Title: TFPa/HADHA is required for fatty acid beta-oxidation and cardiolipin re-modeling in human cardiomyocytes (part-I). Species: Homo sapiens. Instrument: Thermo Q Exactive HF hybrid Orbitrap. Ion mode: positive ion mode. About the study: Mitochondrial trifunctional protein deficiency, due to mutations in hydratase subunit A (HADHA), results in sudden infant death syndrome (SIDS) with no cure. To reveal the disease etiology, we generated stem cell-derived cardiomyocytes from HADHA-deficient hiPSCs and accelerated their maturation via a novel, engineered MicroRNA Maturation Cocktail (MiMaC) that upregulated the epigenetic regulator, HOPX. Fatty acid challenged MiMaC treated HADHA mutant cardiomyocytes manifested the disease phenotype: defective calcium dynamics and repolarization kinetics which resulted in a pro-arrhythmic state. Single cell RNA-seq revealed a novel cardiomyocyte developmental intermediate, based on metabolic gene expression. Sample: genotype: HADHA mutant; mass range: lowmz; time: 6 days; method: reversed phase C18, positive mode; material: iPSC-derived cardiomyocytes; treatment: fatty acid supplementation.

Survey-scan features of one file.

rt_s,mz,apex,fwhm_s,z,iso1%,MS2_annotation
579,131.162,3.0e6,5,-,-,
583,131.162,3.3e6,16,-,-,
583,141.000,3.4e6,35,-,-,
584,149.023,3.6e7,5,-,-,C8H5O3+
584,301.141,1.3e7,37,1,17,
584,413.266,3.6e6,16,1,26,
586,149.023,2.8e7,2,-,-,C8H5O3+
588,149.023,3.1e7,2,-,-,C8H5O3+
590,794.723,2.8e6,5,1,58,
593,923.789,2.4e6,7,1,40,
594,163.133,3.4e6,4,-,-,
594,922.786,3.8e6,7,-,-,TG 56:7; C59H100O6 [M+NH4]+
594,896.770,2.9e6,8,1,66,
595,820.739,3.9e6,6,1,56,TG 48:2; C51H94O6 [M+NH4]+
595,149.023,4.4e7,7,1,8,C8H5O3+
596,847.758,2.6e6,8,1,35,
598,846.755,4.6e6,8,-,-,TG 50:3; C53H96O6 [M+NH4]+
600,149.023,3.8e7,8,1,8,C8H5O3+
601,872.770,5.7e6,19,-,-,
601,877.725,2.4e6,6,-,-,
604,131.162,3.1e6,10,-,-,
605,922.786,2.3e6,6,-,-,
606,163.133,3.6e6,13,-,-,
606,948.801,2.3e6,6,1,77,
608,149.023,3.2e7,11,1,9,C8H5O3+
611,163.133,3.4e6,6,-,-,
612,150.027,3.0e6,6,-,-,
612,131.162,3.2e6,10,-,-,
615,924.801,2.9e7,4,1,63,TG 56:6; C59H102O6 [M+NH4]+
615,898.786,2.1e7,4,1,65,
615,950.817,1.1e7,5,1,72,TG 58:7; C61H104O6 [M+NH4]+
615,929.756,6.9e6,5,1,69,C59H102O6 [M+Na]+
615,903.741,4.7e6,5,1,64,
615,873.773,3.5e6,13,-,-,
615,955.772,2.5e6,6,1,63,C61H104NaO6+
616,796.739,3.6e6,5,-,-,TG 46:0; C49H94O6 [M+NH4]+
616,163.133,3.2e6,4,-,-,
617,149.023,3.1e7,8,-,-,C8H5O3+
618,827.710,4.2e6,4,1,50,C51H96O6 [M+Na]+
619,822.754,1.8e7,5,1,60,TG 48:1; C51H96O6 [M+NH4]+
620,853.725,7.3e6,4,1,59,C53H98O6 [M+Na]+
620,131.162,3.3e6,12,-,-,
621,848.770,4.8e7,6,1,60,TG 50:2; C53H98O6 [M+NH4]+
621,918.848,3.5e6,6,1,68,
623,874.786,7.8e7,4,1,62,
623,879.741,9.7e6,6,1,56,
623,944.864,5.1e6,5,1,64,
623,958.879,2.4e6,5,1,75,
623,900.801,6.1e7,4,1,66,
623,905.757,7.7e6,9,1,65,
623,970.879,3.7e6,3,1,65,
624,976.833,3.5e6,6,1,72,TG 60:8; C63H106O6 [M+NH4]+
626,149.023,3.2e7,2,-,-,C8H5O3+
630,149.023,3.7e7,5,1,9,C8H5O3+
630,301.141,7.0e6,10,1,17,
631,131.162,3.2e6,6,-,-,
634,957.788,3.2e6,6,1,71,C61H106NaO6+
634,926.817,2.8e7,7,1,65,TG 56:5; C59H104O6 [M+NH4]+
634,900.801,2.6e7,5,1,63,
634,952.832,1.6e7,5,1,70,TG 58:6; C61H106O6 [M+NH4]+
634,874.786,9.5e6,4,-,-,
634,931.772,6.1e6,13,1,61,C59H104O6 [M+Na]+
635,163.133,3.4e6,67,-,-,
636,150.027,2.9e6,4,-,-,
637,141.000,3.5e6,65,1,8,
639,979.851,2.7e6,14,-,-,
640,149.023,3.4e7,6,-,-,C8H5O3+
641,856.743,3.6e6,5,-,-,
643,824.770,2.9e7,4,1,54,
643,855.741,7.0e6,5,-,-,
643,876.801,3.0e8,5,1,64,TG 52:2; C55H102O6 [M+NH4]+
643,850.786,1.9e8,4,1,59,
643,946.879,1.7e7,5,1,62,
643,920.863,1.3e7,5,1,64,
643,881.756,1.0e7,8,1,61,C55H102O6 [M+Na]+
643,960.894,4.5e6,6,1,76,
643,934.878,3.6e6,5,1,61,
643,219.196,3.1e6,5,-,-,
643,1004.863,2.8e6,7,1,85,
643,577.518,2.6e6,4,1,35,
643,369.351,3.7e6,5,1,30,C27H45+
646,902.817,1.7e8,6,1,63,TG 54:3; C57H104O6 [M+NH4]+
646,972.895,8.5e6,6,1,74,
646,978.848,3.8e6,12,-,-,TG 60:7; C63H108O6 [M+NH4]+
647,986.910,3.1e6,7,1,74,
647,931.844,2.5e6,10,-,-,
648,907.772,1.1e7,6,1,62,C57H104O6 [M+Na]+
648,131.162,3.4e6,4,-,-,
651,149.023,4.0e7,9,-,-,C8H5O3+
652,928.832,4.3e7,5,1,67,TG 56:4; C59H106O6 [M+NH4]+
652,933.788,6.9e6,7,1,68,C59H106NaO6+
652,998.911,2.5e6,5,1,76,
653,149.023,3.2e7,3,-,-,C8H5O3+
654,869.833,9.5e6,4,1,58,
654,131.162,3.5e6,11,-,-,
654,954.848,3.2e7,5,1,68,TG 58:5; C61H108O6 [M+NH4]+
654,959.803,5.1e6,7,1,63,C61H108NaO6+
657,149.023,3.7e7,3,1,9,C8H5O3+
658,980.864,4.6e6,9,1,70,TG 60:6; C63H110O6 [M+NH4]+
659,149.023,3.3e7,2,1,9,C8H5O3+
661,149.023,3.4e7,2,-,-,C8H5O3+
661,413.266,2.2e6,8,-,-,
663,301.141,9.1e6,9,1,19,
663,1006.879,2.8e6,6,-,-,TG 62:7; C65H112O6 [M+NH4]+
663,149.023,3.6e7,3,-,-,C8H5O3+
664,131.162,3.5e6,12,-,-,
666,149.023,3.4e7,2,-,-,C8H5O3+
666,852.801,2.1e7,5,1,63,
667,904.833,1.2e8,4,1,64,TG 54:2; C57H106O6 [M+NH4]+
667,878.817,9.8e7,4,1,63,TG 52:1; C55H104O6 [M+NH4]+
667,930.848,3.4e7,4,1,65,
667,974.911,6.5e6,4,1,69,
667,948.895,6.0e6,5,1,61,
667,883.772,5.8e6,7,1,62,C55H104O6 [M+Na]+
667,962.910,2.5e6,5,1,61,
668,909.788,8.1e6,8,1,64,C57H106O6 [M+Na]+
668,988.926,2.6e6,6,1,72,
669,158.027,1.2e7,62,-,-,
669,141.000,3.4e6,15,1,7,
670,149.023,3.2e7,3,-,-,C8H5O3+
671,935.804,3.0e6,12,1,68,
674,149.023,3.5e7,7,-,-,C8H5O3+
674,367.336,8.2e6,4,1,29,
674,982.879,5.7e6,5,1,72,TG 60:5; C63H112O6 [M+NH4]+
674,722.681,2.8e6,5,1,55,
675,956.864,1.6e7,5,1,69,TG 58:4; C61H110O6 [M+NH4]+
675,836.806,6.1e6,5,1,57,C53H102O5 [M+NH4]+
675,862.822,4.5e6,5,1,67,C55H104O5 [M+NH4]+
675,961.819,3.7e6,6,1,65,
679,149.023,3.6e7,3,1,9,C8H5O3+
682,149.023,3.7e7,4,1,9,C8H5O3+
682,301.141,1.2e7,11,1,17,
682,380.279,3.3e6,27,-,-,
682,413.266,2.7e6,11,1,32,
686,149.023,3.7e7,5,-,-,C8H5O3+
686,163.133,3.4e6,7,-,-,
687,906.848,1.7e7,5,1,60,TG 54:1; C57H108O6 [M+NH4]+
687,932.864,1.3e7,5,1,67,TG 56:2; C59H110O6 [M+NH4]+
687,880.833,7.7e6,5,-,-,TG 52:0; C55H106O6 [M+NH4]+
687,958.879,5.1e6,5,1,75,TG 58:3; C61H112O6 [M+NH4]+
687,911.803,3.6e6,6,1,65,
687,937.819,3.1e6,5,1,73,
689,881.836,4.2e6,5,1,32,
690,149.023,3.5e7,2,-,-,C8H5O3+
692,149.023,3.6e7,3,-,-,C8H5O3+
695,149.023,3.4e7,3,-,-,C8H5O3+
696,369.352,9.3e8,5,1,30,C27H45+
696,724.697,2.7e8,5,1,53,CE 22:1; C49H86O2 [M+NH4]+
696,730.655,1.2e7,6,1,26,
696,1076.014,1.0e7,5,1,84,
696,147.117,4.1e6,5,1,12,C11H15+
696,135.117,3.4e6,3,-,-,
696,257.226,3.2e6,5,1,22,C19H29+
696,386.378,2.9e6,3,1,21,
696,181.171,2.8e6,5,-,-,
696,707.671,2.6e6,5,1,48,
696,149.133,2.3e6,5,-,-,
697,161.132,5.6e6,4,1,15,C12H17+
697,243.211,4.7e6,5,1,18,C18H27+
697,175.148,3.0e6,5,-,-,C13H19+
698,729.652,2.0e7,6,-,-,
698,864.838,6.4e6,4,1,62,C55H106O5 [M+NH4]+
698,838.821,2.6e6,4,1,63,C53H108NO5+
700,149.023,3.9e7,4,1,9,C8H5O3+
701,163.133,3.5e6,10,-,-,
704,131.163,3.2e6,2,-,-,
705,149.023,4.9e7,8,-,-,C8H5O3+
705,301.141,1.4e7,23,1,18,
705,413.266,3.4e6,23,1,29,
707,131.162,3.6e6,4,-,-,
708,960.895,3.2e6,5,1,69,TG 58:2; C61H114O6 [M+NH4]+
708,934.880,3.0e6,4,1,73,
710,149.023,4.8e7,3,1,9,C8H5O3+
713,131.162,3.9e6,10,-,-,
715,158.027,1.1e7,21,-,-,
716,369.352,2.2e6,4,1,29,C27H45+
718,149.023,5.0e7,7,1,9,C8H5O3+
718,163.133,3.6e6,19,-,-,
719,150.027,4.1e6,2,-,-,
721,131.162,4.3e6,7,-,-,
721,163.133,3.4e6,5,-,-,
724,149.023,5.2e7,7,1,9,C8H5O3+
726,163.133,3.5e6,7,-,-,
727,149.023,6.1e7,3,-,-,C8H5O3+
729,150.027,6.4e6,4,-,-,
730,131.162,4.4e6,9,-,-,
730,149.023,7.1e7,10,1,9,C8H5O3+
730,391.284,2.2e7,54,1,26,
730,478.389,8.7e6,49,-,-,
730,492.405,2.9e6,49,-,-,C30H54NO4+
737,150.027,5.1e6,4,-,-,
738,163.133,3.2e6,9,-,-,
740,231.116,9.2e6,216,-,-,
741,369.351,5.7e7,2,1,29,C27H45+
741,1045.005,1.7e7,2,1,83,
741,1027.978,3.8e6,2,1,81,
741,1115.083,3.5e6,3,1,87,
741,1049.960,2.9e6,3,1,77,
741,659.634,2.9e6,2,1,53,
741,158.027,1.2e7,36,1,7,
742,149.023,6.3e7,5,1,9,C8H5O3+
742,131.162,4.8e6,12,-,-,
745,149.023,6.1e7,3,-,-,C8H5O3+
745,366.264,1.8e7,49,1,22,C21H36NO4+
745,209.081,4.5e6,42,1,12,
747,191.070,3.9e6,41,-,-,C11H11O3+
747,163.133,3.4e6,12,-,-,
748,149.023,6.5e7,11,1,9,C8H5O3+
749,279.159,1.0e8,62,1,18,
749,205.086,1.9e7,61,1,14,C12H13O3+
749,380.279,6.6e6,59,1,26,
749,131.162,5.2e6,9,-,-,
757,163.133,3.2e6,8,-,-,
759,149.023,5.9e7,4,-,-,C8H5O3+
759,211.194,2.7e6,38,-,-,
759,479.393,2.7e6,49,-,-,
761,130.159,6.0e7,64,1,9,C8H20N+
761,413.266,2.9e6,10,1,28,
761,301.141,1.4e7,7,1,19,
761,228.105,3.7e6,24,1,9,C11H18NO2S+
762,226.951,5.5e6,2,-,-,
762,317.115,2.3e6,2,1,19,
762,186.058,3.0e7,3,1,7,
764,163.133,2.8e6,3,-,-,
768,149.023,3.9e6,5,-,-,C8H5O3+
